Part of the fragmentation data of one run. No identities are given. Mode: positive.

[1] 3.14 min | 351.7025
mz,intensity
88.986,2
89.059,100
90.062,7
91.063,3
102.066,5
107.068,4
129.099,2
133.085,62
135.098,3
140.033,2
144.077,61
166.090,74
167.017,3
175.093,3
177.111,27
178.114,4
188.103,40
210.118,6
221.138,7
232.130,6
247.115,3
251.081,4
283.178,9
309.194,2
329.188,5
331.173,2
335.132,2
351.700,5

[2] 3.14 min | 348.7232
mz,intensity
80.053,15
87.043,6
89.059,100
102.068,12
111.071,7
120.084,5
124.081,8
133.085,88
134.091,11
144.076,23
146.095,11
147.040,7
155.098,19
157.141,4
166.091,19
175.091,9
177.112,45
178.113,4
188.104,15
199.122,14
203.080,4
221.138,13
243.146,4
283.175,6
309.194,5
340.209,4
347.162,6
347.186,9

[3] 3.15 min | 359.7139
mz,intensity
86.099,9
89.060,100
102.067,8
103.036,12
133.086,65
144.076,29
166.089,50
173.078,10
175.095,11
177.111,58
188.103,42
189.042,15
210.118,24
218.101,15
221.133,13
232.130,26
240.114,10
251.077,27
254.137,9
277.096,19
283.175,9
315.159,9
321.119,9
329.184,10
337.172,22
351.206,40
351.705,24
358.144,10

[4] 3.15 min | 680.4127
mz,intensity
87.042,8
89.058,85
131.068,11
133.085,100
134.092,8
147.068,9
175.097,10
177.113,53
178.112,6
221.142,25
222.141,7
239.150,5
251.156,5
265.168,8
266.170,6
267.179,7
283.172,6
309.195,15
327.198,14
353.214,18
397.243,12
415.256,6
441.271,12
442.272,6
459.281,8
485.291,8
663.346,6
680.417,53

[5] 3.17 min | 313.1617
mz,intensity
99.061,5
126.088,7
151.048,5
160.114,6
161.071,6
170.091,5
174.081,8
177.113,6
182.117,4
187.108,5
190.049,6
194.115,6
199.057,6
203.061,8
208.098,5
208.119,6
209.158,5
213.094,6
221.107,8
245.061,5
252.106,5
263.077,13
268.065,8
268.109,14
270.271,10
283.024,8
311.147,10
313.161,100

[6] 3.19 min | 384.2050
mz,intensity
89.059,13
90.063,1
133.085,5
144.075,5
161.066,1
166.090,4
168.045,1
177.114,3
179.038,1
181.035,1
188.104,3
210.117,2
227.077,1
232.127,2
233.067,1
254.141,1
283.170,1
351.207,1
362.001,1
373.218,2
373.720,2
381.698,7
382.199,4
382.694,1
384.205,100

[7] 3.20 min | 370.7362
mz,intensity
80.054,9
87.043,12
89.058,99
90.062,8
102.068,10
111.074,8
124.078,9
133.086,100
144.079,16
146.093,7
155.100,38
164.105,5
166.090,17
175.097,6
177.111,49
188.105,23
195.121,5
199.125,17
210.117,8
221.139,23
232.095,3
283.176,4
309.190,7
327.197,4
362.227,17
362.728,7
369.037,3
369.187,12

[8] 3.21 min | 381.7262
mz,intensity
89.059,100
103.035,21
122.062,10
130.062,11
133.085,93
144.078,73
156.078,10
166.089,72
177.110,27
188.104,51
207.053,10
210.113,32
227.083,10
230.134,11
232.125,24
233.068,11
251.082,19
254.147,10
263.128,14
329.182,17
359.183,38
359.685,10
362.221,11
365.147,12
373.211,79
373.716,16

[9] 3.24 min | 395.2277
mz,intensity
87.043,4
89.059,92
90.061,10
102.069,6
116.069,7
133.085,100
134.093,4
135.090,4
144.077,34
146.093,5
155.099,5
166.090,39
177.112,42
188.103,25
199.125,4
210.116,7
219.125,5
221.137,13
232.132,10
239.148,4
243.154,10
254.182,8
282.179,7
283.172,7
313.111,4
384.237,4
384.749,5
395.228,7

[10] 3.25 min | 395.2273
mz,intensity
80.053,10
89.059,100
90.064,9
102.067,12
103.038,4
124.082,7
133.085,71
144.077,30
146.096,5
155.099,8
166.091,35
175.096,4
177.110,24
178.116,8
188.105,33
210.117,16
219.124,4
221.138,23
232.135,15
233.139,4
243.155,7
254.186,10
265.160,5
283.174,5
384.237,5
384.736,6
393.210,5
393.268,5

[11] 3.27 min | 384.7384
mz,intensity
80.054,16
87.042,16
89.059,100
102.069,16
103.071,4
107.067,11
119.086,4
122.071,4
124.081,19
133.057,7
133.085,98
134.087,8
135.104,4
146.095,10
155.098,28
165.054,5
177.111,41
188.093,4
199.125,23
221.136,29
222.132,4
230.144,6
252.076,4
293.029,4
305.116,4
309.192,8
383.074,4
383.160,5

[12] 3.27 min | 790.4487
mz,intensity
89.056,3
164.071,4
240.101,3
282.063,3
285.206,5
301.073,4
331.960,5
333.050,4
343.087,4
369.186,4
374.105,4
387.077,9
389.189,4
395.996,3
421.208,4
449.232,3
460.277,4
518.302,4
578.330,3
600.070,4
645.962,4
654.733,4
699.180,7
703.256,3
726.450,3
774.223,4
788.173,6
790.451,100

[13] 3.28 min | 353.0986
mz,intensity
95.084,7
121.099,9
165.068,6
178.101,6
190.046,7
193.133,9
198.025,6
199.107,7
210.116,7
223.152,7
240.139,7
243.152,6
251.031,6
270.096,10
279.075,7
293.073,9
295.137,7
299.199,8
307.133,11
311.111,12
318.380,7
323.118,6
332.253,6
333.204,8
343.189,10
347.805,9
351.220,16
353.096,100

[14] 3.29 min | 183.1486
mz,intensity
85.063,5
97.968,9
110.971,5
113.963,8
131.053,4
141.954,11
149.049,3
156.138,100
157.134,4
164.069,4
177.136,3
177.979,7
178.997,8
181.119,4
183.147,56

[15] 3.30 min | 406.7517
mz,intensity
80.055,14
87.044,3
89.059,100
90.064,6
102.067,28
103.039,3
111.072,9
113.057,3
124.080,15
131.068,8
133.085,84
134.088,5
135.103,3
146.091,8
155.101,11
164.102,3
175.096,7
177.112,38
178.114,7
199.123,16
221.137,14
222.139,2
234.996,2
243.153,4
265.163,3
307.103,3
327.201,3
405.238,2

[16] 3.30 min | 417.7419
mz,intensity
85.022,3
87.042,14
89.058,100
129.093,3
133.086,47
134.089,7
144.077,30
155.096,6
166.090,66
175.094,4
177.112,53
178.118,6
188.102,41
199.118,4
203.070,3
205.081,4
210.115,11
221.138,10
232.129,16
244.152,3
254.141,8
261.130,4
265.165,5
291.140,4
328.207,4
406.742,7
417.743,5

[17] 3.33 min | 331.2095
mz,intensity
93.069,5
123.116,6
133.990,6
145.067,8
149.010,5
162.015,6
176.040,5
185.111,7
190.094,7
202.865,6
204.071,7
213.173,7
215.139,5
216.134,5
219.116,8
227.069,5
227.201,5
233.118,5
248.235,5
277.236,6
287.143,7
293.102,6
295.101,14
302.103,5
307.138,5
328.000,6
329.192,33
331.209,100

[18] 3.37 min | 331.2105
mz,intensity
95.048,3
107.085,4
109.127,5
122.058,3
126.051,2
155.055,2
159.046,3
160.131,3
163.076,2
177.107,4
205.091,3
207.067,3
210.900,3
220.164,2
229.059,2
231.108,3
248.118,5
255.109,3
258.090,4
275.132,2
282.072,3
282.857,4
289.824,3
291.107,3
329.146,7
329.194,17
331.210,100

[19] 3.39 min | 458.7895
mz,intensity
89.059,100
102.068,6
120.053,6
131.068,6
133.086,79
134.088,5
144.076,12
155.101,8
166.089,42
175.098,9
177.112,44
186.117,6
188.106,30
199.129,16
210.117,14
221.136,16
243.159,7
254.138,5
265.161,13
283.169,9
331.192,5
397.241,7
450.279,12
456.178,5
456.223,13
457.196,10
457.235,32
458.791,5

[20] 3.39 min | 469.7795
mz,intensity
89.058,91
107.067,14
120.078,13
133.084,79
144.079,47
166.089,50
175.101,17
177.111,50
188.104,56
207.055,26
210.115,91
221.136,31
223.940,17
232.131,32
243.158,17
251.080,13
254.147,41
276.151,14
277.108,18
283.173,17
304.164,14
373.242,13
451.288,13
459.291,13
461.271,100
461.771,49
462.268,26
467.305,13

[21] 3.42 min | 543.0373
mz,intensity
155.084,9
177.114,12
188.159,8
192.043,8
248.007,9
257.090,9
266.010,27
267.000,15
268.008,18
268.966,8
276.008,20
284.158,11
293.995,20
311.999,37
313.998,14
318.144,9
326.220,9
355.970,100
356.977,19
357.968,54
358.969,34
373.990,8
383.175,9
437.074,10
504.123,9
520.641,8
541.217,18
543.031,22

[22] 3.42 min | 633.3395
mz,intensity
89.058,41
99.044,12
124.071,12
133.083,31
153.141,12
190.090,13
221.140,12
243.125,33
245.126,16
287.148,26
305.152,22
312.134,12
349.181,25
351.205,18
397.117,13
437.231,24
481.308,14
515.165,12
526.288,14
578.334,12
580.322,12
599.966,12
622.355,38
622.849,30
623.219,12
630.329,44
631.349,27
633.332,100

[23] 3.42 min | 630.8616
mz,intensity
89.060,40
109.035,29
131.072,25
133.084,69
155.070,33
177.113,28
197.022,31
199.095,32
219.009,25
261.132,31
277.098,29
305.161,28
380.024,28
437.239,42
472.255,25
496.158,37
502.252,34
512.293,26
542.114,27
589.172,25
591.318,37
605.777,28
622.358,100
623.336,29
623.873,37
628.342,28
628.880,39
630.855,70

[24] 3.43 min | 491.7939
mz,intensity
86.095,11
89.057,100
133.085,87
144.076,15
163.033,10
166.091,22
175.094,12
177.115,36
188.101,60
207.055,14
210.115,69
221.140,19
232.133,25
233.069,12
243.146,14
252.175,10
254.140,14
265.166,11
298.172,13
313.107,16
319.225,10
349.178,14
365.148,14
480.798,10
481.304,10
483.276,76
483.779,60
484.279,31

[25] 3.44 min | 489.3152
mz,intensity
89.059,53
133.084,100
135.092,12
166.084,32
175.098,13
177.109,40
188.100,33
197.109,12
210.114,17
221.137,27
232.132,42
254.141,44
263.127,11
276.154,13
446.057,13
463.031,10
469.764,13
472.284,15
472.796,12
480.801,36
481.311,12
483.273,68
483.772,25
484.277,15
486.258,18
487.263,96
487.721,17
487.772,21

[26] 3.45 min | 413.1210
mz,intensity
89.062,4
95.050,4
161.007,5
171.031,4
176.116,5
177.119,5
187.978,4
193.021,4
218.963,4
221.081,5
227.085,5
228.989,5
229.102,4
247.148,5
287.981,4
292.164,5
295.224,4
314.180,4
316.127,5
326.077,4
337.205,4
346.141,6
352.085,4
355.219,4
364.085,5
378.219,6
411.308,6
413.120,100

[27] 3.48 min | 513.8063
mz,intensity
89.059,100
133.086,77
140.066,7
164.103,7
166.090,34
177.110,43
188.106,13
195.031,7
210.114,29
221.137,30
232.127,33
238.163,8
254.146,22
276.157,13
320.185,10
348.045,8
450.790,8
483.779,7
494.305,19
502.826,7
503.834,7
505.298,58
505.794,36
506.166,7
511.345,10
512.256,11
513.802,29

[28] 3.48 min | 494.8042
mz,intensity
80.053,13
87.040,6
89.059,89
102.067,10
103.074,6
124.083,17
133.086,100
139.888,6
146.094,11
155.100,15
157.869,5
164.102,8
166.088,4
168.107,10
177.071,5
177.112,50
199.125,26
200.127,9
221.136,17
225.106,8
243.162,5
287.180,6
293.142,5
314.161,5
372.207,4
396.325,12
397.245,7
493.302,6

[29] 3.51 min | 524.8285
mz,intensity
80.053,15
89.059,96
107.066,17
133.085,100
135.103,11
136.082,12
144.077,16
150.090,13
155.097,21
166.066,17
166.089,32
168.103,12
177.113,88
178.086,11
188.103,32
221.141,54
232.130,41
243.152,30
254.143,19
265.162,17
298.179,21
303.173,18
321.122,12
321.179,32
331.169,12
371.219,11
430.251,13
523.277,44

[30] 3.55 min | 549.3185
mz,intensity
87.042,8
89.059,65
133.086,100
134.089,7
144.077,18
155.095,8
166.090,24
177.111,43
188.104,40
199.127,14
210.115,21
219.120,6
221.139,19
222.139,5
232.129,9
243.152,15
254.144,12
265.162,7
276.160,10
283.178,6
371.225,5
507.293,5
532.261,5
538.339,7
538.824,5
546.294,9
546.847,5
549.319,16

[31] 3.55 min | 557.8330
mz,intensity
89.057,62
131.069,17
133.086,100
134.091,13
144.074,12
145.079,12
166.087,74
174.070,12
177.111,57
208.140,14
210.119,38
221.131,14
232.128,24
254.144,15
265.161,14
502.138,19
525.201,13
535.287,12
540.238,15
546.836,26
547.354,33
549.321,38
549.814,36
550.281,13
550.324,17
555.399,12
556.272,16
557.832,85

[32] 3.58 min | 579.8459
mz,intensity
89.058,64
133.085,77
144.075,13
166.089,18
177.112,40
188.104,11
199.093,12
210.118,24
221.139,22
232.129,22
254.141,18
274.172,9
298.165,12
298.674,10
320.179,12
560.339,16
568.852,18
569.356,24
569.864,9
571.331,47
571.781,9
571.834,58
572.350,11
577.273,9
577.368,9
577.669,10
577.859,16
579.845,100

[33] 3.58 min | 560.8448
mz,intensity
80.052,20
89.058,98
102.063,12
124.081,14
133.085,100
134.087,10
136.925,7
146.086,8
155.099,30
156.102,8
177.111,75
178.117,11
186.942,7
199.126,31
212.129,7
221.141,17
239.144,8
243.152,12
342.700,7
355.051,7
355.155,11
357.105,8
430.175,9
441.276,10
459.206,7
525.308,8
556.315,8
558.827,7

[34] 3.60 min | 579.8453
mz,intensity
89.059,60
103.038,11
133.084,100
145.106,10
155.097,25
161.123,10
166.083,10
177.115,30
178.115,10
179.073,13
221.138,13
225.094,10
232.130,35
243.154,10
283.171,12
315.092,10
365.149,10
419.098,12
527.805,14
535.591,12
542.162,10
549.817,15
560.865,10
569.354,34
571.335,69
577.376,18
577.868,23
579.846,64

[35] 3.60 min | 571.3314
mz,intensity
89.059,100
117.089,10
133.085,65
144.075,6
166.090,33
167.104,6
175.098,6
177.113,25
178.113,7
188.072,6
188.103,13
208.131,6
210.113,13
221.137,12
232.128,12
239.137,6
261.229,6
265.163,13
298.171,9
300.185,6
455.005,6
471.083,6
521.775,7
539.216,6
560.360,8
567.819,6
568.299,15
569.307,10

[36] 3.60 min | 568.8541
mz,intensity
87.043,12
89.058,71
103.037,10
131.071,15
133.086,100
134.094,10
142.093,8
166.045,8
166.093,13
177.112,55
188.104,11
199.100,10
219.116,8
221.110,8
221.142,11
232.129,12
236.082,8
247.037,8
262.132,8
320.178,8
353.218,9
358.229,7
399.272,8
442.784,8
504.220,9
508.107,9
557.706,8
568.849,15

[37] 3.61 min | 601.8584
mz,intensity
89.058,37
131.069,13
133.085,49
144.080,9
166.091,10
177.111,47
211.123,13
230.150,12
232.128,10
239.149,10
241.144,11
254.151,11
298.168,23
338.300,10
503.278,12
537.951,10
538.252,15
578.297,13
590.874,26
591.383,24
593.343,60
593.859,28
594.349,11
598.295,10
599.305,10
599.387,30
599.882,9
601.861,100

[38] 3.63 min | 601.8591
mz,intensity
87.044,29
89.058,43
133.086,97
166.090,20
177.110,90
188.103,32
202.107,15
217.099,16
221.141,26
232.127,23
243.122,19
265.159,21
276.147,16
298.167,13
298.674,15
331.173,21
353.131,16
371.231,17
386.156,14
436.195,14
457.225,13
537.239,13
555.246,18
577.318,13
593.347,84
593.845,67
599.386,29
601.859,100

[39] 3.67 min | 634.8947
mz,intensity
87.041,16
89.059,100
90.063,13
120.080,12
124.081,11
133.066,21
133.084,94
144.074,11
168.875,14
177.112,69
186.116,11
221.136,17
232.128,22
243.131,14
244.162,12
246.081,13
254.144,21
274.189,15
283.097,11
295.018,11
309.191,12
320.178,14
375.262,11
487.241,14
569.317,12
611.339,15
633.236,15
633.342,55

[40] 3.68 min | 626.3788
mz,intensity
89.058,9
133.086,11
155.098,3
177.111,11
221.136,4
243.148,2
245.942,6
247.935,3
265.167,3
267.941,2
269.941,3
274.934,4
287.950,3
292.931,3
301.156,2
331.948,2
332.958,2
333.949,2
351.959,3
476.994,3
478.001,2
478.985,2
540.001,3
541.014,5
559.016,2
622.027,4
623.034,100
624.035,23

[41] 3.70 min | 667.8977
mz,intensity
89.059,52
133.085,51
144.076,23
177.111,24
199.123,22
235.100,15
241.133,29
254.136,41
265.158,22
283.119,16
307.015,15
320.181,25
472.461,18
572.067,18
579.450,18
622.029,31
648.897,38
649.336,15
656.907,17
657.402,22
658.514,16
659.388,48
660.399,20
665.420,61
665.929,43
666.314,29
666.368,18
667.894,100

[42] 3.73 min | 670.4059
mz,intensity
80.055,12
87.041,23
89.058,52
102.068,24
107.070,10
120.083,12
124.083,22
133.086,62
155.099,37
177.111,100
221.143,17
243.144,10
265.164,15
279.065,10
398.166,12
439.685,13
449.269,12
516.145,12
521.064,11
538.795,15
598.558,11
622.025,16
657.422,10
659.932,11
667.359,23
667.894,31
668.025,10
668.405,22

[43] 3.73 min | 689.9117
mz,intensity
89.058,89
107.067,22
123.081,23
133.090,69
144.075,75
177.112,98
218.103,38
251.085,22
254.155,27
270.985,25
289.113,23
300.137,25
301.188,27
395.242,22
415.048,25
463.184,25
488.064,22
520.545,29
562.017,29
609.517,27
614.080,26
670.883,22
678.929,40
681.397,38
681.901,30
685.189,23
687.425,35
689.915,100

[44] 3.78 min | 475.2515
mz,intensity
80.055,7
89.058,33
102.070,15
107.050,8
117.089,17
124.080,20
133.086,100
134.091,14
155.101,20
166.102,8
176.140,10
177.113,50
188.101,16
190.117,9
199.129,8
200.132,8
201.076,9
207.112,8
222.157,8
225.754,8
232.123,18
243.153,7
440.206,8
460.742,8
469.215,9
472.298,15
473.301,10
475.254,53

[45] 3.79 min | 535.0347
mz,intensity
133.085,4
155.957,3
183.951,14
185.945,4
188.074,27
189.079,3
190.070,3
201.959,13
233.000,3
277.977,3
278.986,9
279.988,3
293.957,14
300.990,6
301.974,6
302.988,85
303.986,14
304.982,4
319.989,7
320.995,6
346.971,3
347.968,9
348.978,46
349.979,8
365.981,6
478.240,3
533.042,8
535.035,100

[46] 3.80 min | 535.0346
mz,intensity
124.082,4
131.074,3
144.083,4
177.121,2
183.950,7
188.073,19
189.083,3
200.127,3
201.965,6
207.056,3
233.001,4
277.984,3
278.988,6
279.995,3
293.956,5
301.978,7
302.990,58
303.989,9
304.983,5
319.997,5
347.971,4
348.974,35
349.984,10
350.972,5
366.991,4
436.211,3
533.037,5
535.034,100

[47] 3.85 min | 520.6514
mz,intensity
80.053,14
86.065,8
89.059,100
102.066,38
106.088,7
111.069,10
122.057,7
124.079,22
133.086,81
135.099,8
144.077,11
147.095,7
155.097,37
163.095,8
175.099,12
177.111,81
182.059,7
199.122,28
205.161,7
221.052,8
221.135,20
235.793,11
306.165,8
415.246,7
418.332,7
482.334,7
503.312,7
518.329,11

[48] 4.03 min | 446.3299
mz,intensity
81.066,4
101.060,3
111.114,4
114.091,4
123.116,4
128.072,5
131.049,3
156.107,3
158.924,4
161.135,11
187.155,4
229.139,3
237.096,4
259.166,5
271.207,19
300.003,4
318.160,3
327.971,4
410.122,3
413.158,4
422.722,3
428.317,100
429.277,7
429.319,33
430.329,16
444.197,6
444.317,9
446.326,29

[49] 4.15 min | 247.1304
mz,intensity
106.084,4
124.090,8
165.111,6
166.963,3
169.104,6
172.849,6
185.082,5
209.011,4
216.095,4
247.130,100

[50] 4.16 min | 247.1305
mz,intensity
106.086,5
124.092,10
143.020,6
155.105,4
166.082,5
177.016,7
202.216,4
202.956,4
207.087,5
219.112,5
234.061,6
247.132,100

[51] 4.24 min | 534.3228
mz,intensity
123.082,11
166.046,9
174.066,8
174.142,8
177.100,9
210.130,13
216.070,8
240.099,10
266.212,12
271.806,12
319.195,9
335.201,10
361.994,10
382.181,8
383.246,9
391.260,8
401.676,9
431.183,9
437.343,8
461.300,11
474.721,8
487.201,12
490.100,9
519.110,9
531.278,9
531.328,11
532.311,15
534.327,100

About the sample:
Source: Homo sapiens
Instrument: maXis
Study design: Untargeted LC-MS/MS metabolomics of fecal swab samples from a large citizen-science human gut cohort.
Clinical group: unhealthy (not otherwise specified)
Extract: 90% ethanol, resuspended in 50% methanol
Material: feces
Project: AmericanGut3K dataset
Repository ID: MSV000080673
